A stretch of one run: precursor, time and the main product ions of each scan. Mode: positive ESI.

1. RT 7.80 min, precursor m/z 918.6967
>25%: 184.073 806.610 842.664 918.696
5-25%: 415.320 550.629 756.587
<5%: 365.310 387.290 392.295 420.324 607.572 657.573 665.595 748.586 748.617 756.542 784.595

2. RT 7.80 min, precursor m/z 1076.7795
>25%: 1018.726 1040.714 1076.782
5-25%: 184.072 857.647 981.641
<5%: 1015.465

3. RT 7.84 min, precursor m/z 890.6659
>25%: 633.584 774.605 890.664
5-25%: 184.073 591.497
<5%: 627.531 631.552 645.554 662.579

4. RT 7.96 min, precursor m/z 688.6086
>25%: 341.305 342.309 343.311 617.515 652.634 653.542 664.458 671.556 681.683
5-25%: 294.232 311.236 312.239 313.243 313.271 339.291 385.274 386.278 387.279 415.321 496.270 552.332 576.573 608.392 652.541 681.481
<5%: 293.230 495.267 681.592

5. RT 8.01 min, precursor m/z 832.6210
>25%: 667.525 776.653 832.622
5-25%: 184.072 385.270 392.290 579.537 720.556 776.558
<5%: 635.538 716.471 789.579

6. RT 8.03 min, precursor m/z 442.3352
>25%: 301.140 413.266
5-25%: 425.310 442.340
<5%: 59.051 117.090 175.131 189.010 233.182 337.212 337.276 396.257 411.938 411.970

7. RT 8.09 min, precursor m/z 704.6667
>25%: 59.063 668.534 668.591 678.650 683.503 704.666
<5%: 184.075 313.270 359.041 392.292 579.528 580.539 602.601 628.601 628.630 642.578 642.598 645.536 645.570 666.368 666.478 678.477 678.506 678.568 681.365 683.613 683.719 684.212

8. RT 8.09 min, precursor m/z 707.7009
>25%: 668.532 668.591 683.499 704.665
5-25%: 678.650 707.697
<5%: 59.064 88.114 262.251 313.278 563.545 580.542 602.590 628.579 628.617 642.563 645.530 666.459 678.495 684.224 704.470

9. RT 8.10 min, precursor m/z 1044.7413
>25%: 758.607 1044.745
5-25%: 184.072 367.320 392.293 617.587 668.525 683.505 704.665
<5%: 294.313 307.298 339.290 369.340 420.326 490.329 642.587 668.569 668.602 678.650 704.590 707.538 707.646 707.691 758.694 985.682

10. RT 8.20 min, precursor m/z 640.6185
>25%: 301.141 383.332 640.614
5-25%: 622.612
<5%: 133.096 149.128 159.127 161.093 163.151 179.180 191.172 247.236 264.260 282.275 300.296 318.303 383.200 383.239 383.271 605.531 622.653 623.587 637.585

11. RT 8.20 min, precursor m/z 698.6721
>25%: 383.332 640.623 651.545
5-25%: 282.278 301.140 383.366 622.604 622.639 651.503 651.618 651.652
<5%: 59.065 252.262 264.264 265.265 300.280 340.365 383.139 383.293 604.608 634.641 640.502 640.525 651.367 651.432 651.677 656.722 698.679

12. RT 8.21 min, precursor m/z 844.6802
>25%: 837.680 844.677
5-25%: 184.073 652.538 778.612 837.552
<5%: 383.331 581.542 622.614 640.616 651.535 651.654 654.619 659.586 696.506 766.559 766.689 786.597

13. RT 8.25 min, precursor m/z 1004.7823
>25%: 946.723 968.707
5-25%: 341.306 363.290 629.549 647.563 664.587 785.640 909.636 1004.778
<5%: 184.071 289.249 664.457 763.654

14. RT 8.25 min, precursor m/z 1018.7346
>25%: 968.711 1018.726
5-25%: 184.072 946.726 1004.779
<5%: 341.306 363.288 629.552 647.554 664.590 785.637 835.664 909.642 959.649

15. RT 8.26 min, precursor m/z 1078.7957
>25%: 885.675 1009.669 1068.742
5-25%: 1020.742 1069.746 1078.796
<5%: 184.072 863.693 886.672 1010.676

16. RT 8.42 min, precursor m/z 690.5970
>25%: 645.562 681.669 686.583
5-25%: 149.023 279.160 341.307 385.330 391.285 651.592 664.459 669.602 673.580 677.549 686.431 690.598
<5%: 167.036 205.085 369.346 389.307 575.507 579.522 604.609 605.595 608.413 619.526 677.634 681.590 686.461

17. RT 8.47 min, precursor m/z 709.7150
>25%: 301.141 413.269 670.609
5-25%: 551.336 607.401 630.624 644.608 663.455 680.665 691.427 691.546 691.609
<5%: 88.111 369.335 370.341 439.196 495.262 495.283 593.516 604.599 605.553 612.593 644.586 648.624 674.597 680.486 680.578 691.582

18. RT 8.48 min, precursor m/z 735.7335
>25%: 184.074 413.265 670.612
5-25%: 88.113 185.078 301.142 551.341 607.394 630.617 644.615 663.455 680.490 680.667 691.421 691.525 691.581 691.618 709.622 709.692 735.739
<5%: 495.261 644.587 648.624 680.720 691.680 709.423 709.519 709.753

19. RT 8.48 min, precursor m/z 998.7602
>25%: 735.571 782.575 998.763
5-25%: 184.073 413.266 670.613
<5%: 301.139 599.504 607.400 630.620 641.559 641.598 644.594 663.454 674.585 680.651 680.682 691.402 691.433 691.593 709.699 709.742 723.498 735.682 735.705 735.733 735.764 782.677

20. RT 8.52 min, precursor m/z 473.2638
>25%: 59.062 366.263 464.372 473.265
5-25%: 279.094 366.210 464.419 464.483
<5%: 88.108 149.025 219.058 301.143 336.214 337.219 361.025 365.123 366.348 381.192 381.229 390.228 413.264 413.288 417.156 464.231 464.245 464.279 464.311 464.442

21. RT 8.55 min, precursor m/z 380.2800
>25%: 102.128 301.141
5-25%: 149.023 380.276
<5%: 60.082 205.083 279.164 313.151 313.268

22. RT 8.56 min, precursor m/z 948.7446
>25%: 758.223 948.742
5-25%: 184.072 299.061 413.267
<5%: 239.095 355.071 359.029 391.285 415.034 429.089 503.105 670.609 758.575

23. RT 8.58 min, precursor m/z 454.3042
>25%: 413.267 449.340
5-25%: 101.059 409.296 449.471
<5%: 59.056 102.127

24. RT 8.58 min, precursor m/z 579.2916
>25%: 301.140
5-25%: 413.262 449.339 454.294
<5%: 59.062 253.249 449.250 449.392 449.465 454.310 454.340 454.378 454.449 579.294

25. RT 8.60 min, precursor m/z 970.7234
>25%: 834.599 970.716
5-25%: 184.073 579.534
<5%: 694.538 787.648 799.250 834.711 911.661

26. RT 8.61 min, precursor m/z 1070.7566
>25%: 1070.755
5-25%: 887.690 974.761 1011.682
<5%: 184.073 865.708 888.693 1012.685 1067.334

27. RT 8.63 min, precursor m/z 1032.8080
>25%: 974.759 1032.809
5-25%: 184.073 650.644 668.655
<5%: 632.636

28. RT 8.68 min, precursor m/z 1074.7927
>25%: 1074.789
5-25%: 184.073
<5%: 764.558 1000.777 1071.359

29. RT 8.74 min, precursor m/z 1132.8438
>25%: 1074.790 1132.846
5-25%: 1048.776
<5%: 184.073 1075.786

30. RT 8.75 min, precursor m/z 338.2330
>25%: 59.063
5-25%: 60.065 60.083 101.061 321.188
<5%: 69.070 87.046 88.113 115.077 129.054 135.115 149.022 149.130 159.065 205.085 212.135 237.117 237.141 255.138 256.265 279.160 280.185 293.192 303.174 303.189 303.306 321.316

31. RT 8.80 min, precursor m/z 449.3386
>25%: 59.063 449.341
5-25%: 301.140 366.264 367.271 384.335
<5%: 175.132 279.096 302.146 366.166 380.275 384.284 384.298

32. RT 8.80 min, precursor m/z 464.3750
>25%: 74.098 366.266 384.337 449.337
5-25%: 279.086 301.138 302.145 354.259 367.270 380.283
<5%: 149.032 171.148 175.134 233.181 301.175 337.225 366.320 367.236 367.284 384.280 384.300 449.243 449.424 449.449 449.482

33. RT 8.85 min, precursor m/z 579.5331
>25%: 301.141 413.265 579.531
5-25%: 391.287
<5%: 149.023 279.154 300.189 492.402

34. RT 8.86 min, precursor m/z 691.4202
>25%: 264.268 413.266 632.636 647.556 650.642
5-25%: 282.281 301.140 607.569 614.625 691.421
<5%: 252.268 292.298 368.388 602.617 612.604 642.607 647.466 650.559

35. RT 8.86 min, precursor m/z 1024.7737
>25%: 413.265 632.637 1024.771
5-25%: 184.072 264.267 301.138 647.556 650.641 691.422
<5%: 252.267 282.278 368.392 602.604 602.631 607.565 614.619 647.469 691.503 691.628 691.676 1021.509

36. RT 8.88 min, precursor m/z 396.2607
>25%: 301.140 383.332
5-25%: 118.124 317.105 317.121 317.158 383.150 396.256
<5%: 59.065 101.060 135.122 157.098 159.068 159.108 175.111 177.049 217.146 261.102 261.131 274.968 282.207 313.195 317.192 383.129 383.228 383.255 383.279 383.296

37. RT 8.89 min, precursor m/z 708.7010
>25%: 672.625 708.698
5-25%: 59.062 632.633 688.599
<5%: 264.269 383.333 396.260 614.636 658.631 658.656 672.473 672.534 676.575 676.633 676.672 688.437 688.524 688.684

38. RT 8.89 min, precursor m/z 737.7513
>25%: 672.621 708.696
5-25%: 88.113 632.634 688.599 737.742
<5%: 184.075 264.270 383.333 579.529 579.555 614.593 632.524 658.680 670.479 672.549 672.686 673.614 688.494 688.522 688.657 688.688 702.581 708.403 708.437 708.611 720.508 720.590

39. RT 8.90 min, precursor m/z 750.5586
>25%: 672.626 708.700 709.383 737.747 750.558
5-25%: 88.112 632.636 688.596 708.417 737.580 737.610
<5%: 264.269 579.520 579.546 609.528 632.485 632.674 658.659 688.509 688.538 688.628 702.597 708.550 708.613 720.515 720.565 720.588 737.651

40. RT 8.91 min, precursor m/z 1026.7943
>25%: 1026.790
5-25%: 184.073 750.558 806.571
<5%: 672.629 708.694 709.379 737.750 806.466 806.763 1023.509

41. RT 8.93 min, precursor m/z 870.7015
>25%: 762.601 870.700
5-25%: 184.072 525.429 853.677
<5%: 311.238 337.213 385.273 762.741 835.658

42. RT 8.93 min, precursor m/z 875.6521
>25%: 762.601 870.693 875.656
5-25%: 525.432 788.614 853.675
<5%: 59.061 184.072 293.225 311.236 337.213 385.273 451.397 788.647 835.659 870.401 870.447 870.526 870.595 870.806

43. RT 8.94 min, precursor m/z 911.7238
>25%: 762.600 875.653
5-25%: 525.434 788.615 870.699 875.271 876.271 911.721
<5%: 184.073 835.668 853.681 875.535 875.843

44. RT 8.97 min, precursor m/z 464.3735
>25%: 74.098 366.268 380.279
5-25%: 149.023 279.092 313.158 366.108 464.370
<5%: 88.111 102.128 164.107 195.124 205.081 212.089 349.252 366.196 380.214 380.240

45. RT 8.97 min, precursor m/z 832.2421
>25%: 699.597 832.241
5-25%: 299.061 355.071 478.385 579.534 601.515 699.491
<5%: 149.043 184.072 221.085 225.044 239.093 281.052 285.011 295.104 357.282 359.028 366.263 373.083 380.279 415.035 429.085 429.303 489.059 503.107 577.125 815.220

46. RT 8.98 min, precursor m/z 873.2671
>25%: 651.531 832.234 834.600 836.532 836.605 873.272
5-25%: 59.062 184.073 355.069 695.502 699.487 699.602 834.252 835.242 836.246
<5%: 299.060 356.070 357.074 478.387 503.106 749.501 832.583 834.201 834.468 834.520 836.724 837.192 837.250

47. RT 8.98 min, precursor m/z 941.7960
>25%: 651.539 832.244 834.604 836.600 873.262
5-25%: 184.073 699.596 834.252 836.239 836.535 941.809
<5%: 355.074 695.527 699.488 699.515 832.608 835.246 835.276 836.212 836.266 836.739 837.216 837.263 873.580 873.612 873.689 873.725 873.796

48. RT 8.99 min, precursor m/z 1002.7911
>25%: 1002.788
5-25%: 184.073 998.760
<5%: 815.692 834.603 836.589 873.271 939.688 941.807 999.591

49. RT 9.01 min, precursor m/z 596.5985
>25%: 301.141 552.612 596.590
5-25%: 269.226 534.525
<5%: 264.255 264.272 283.260 296.325 300.189 311.294 312.316 312.335 340.357 476.232 535.544 552.512 552.546 579.573

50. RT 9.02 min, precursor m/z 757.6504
>25%: 579.533 648.462
5-25%: 647.454 694.536 757.643
<5%: 59.063 253.255 407.255 676.668

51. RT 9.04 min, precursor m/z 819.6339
>25%: 760.584 814.540 814.662 819.627
5-25%: 184.073 197.080 579.530 629.549 673.513 761.587
<5%: 429.241 613.574 647.448 648.448 694.539 712.380 745.499 757.643 758.153 771.461 771.517 781.519 797.656 814.395 814.438

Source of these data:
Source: Mus musculus
Sample: time: 1 year old; material: retinal tissue; sex: male; method: QTOF positive mode; genotype: ABCA1/ABCG1 double knockout, RPE specific (Tyrosinase Cre)
Title: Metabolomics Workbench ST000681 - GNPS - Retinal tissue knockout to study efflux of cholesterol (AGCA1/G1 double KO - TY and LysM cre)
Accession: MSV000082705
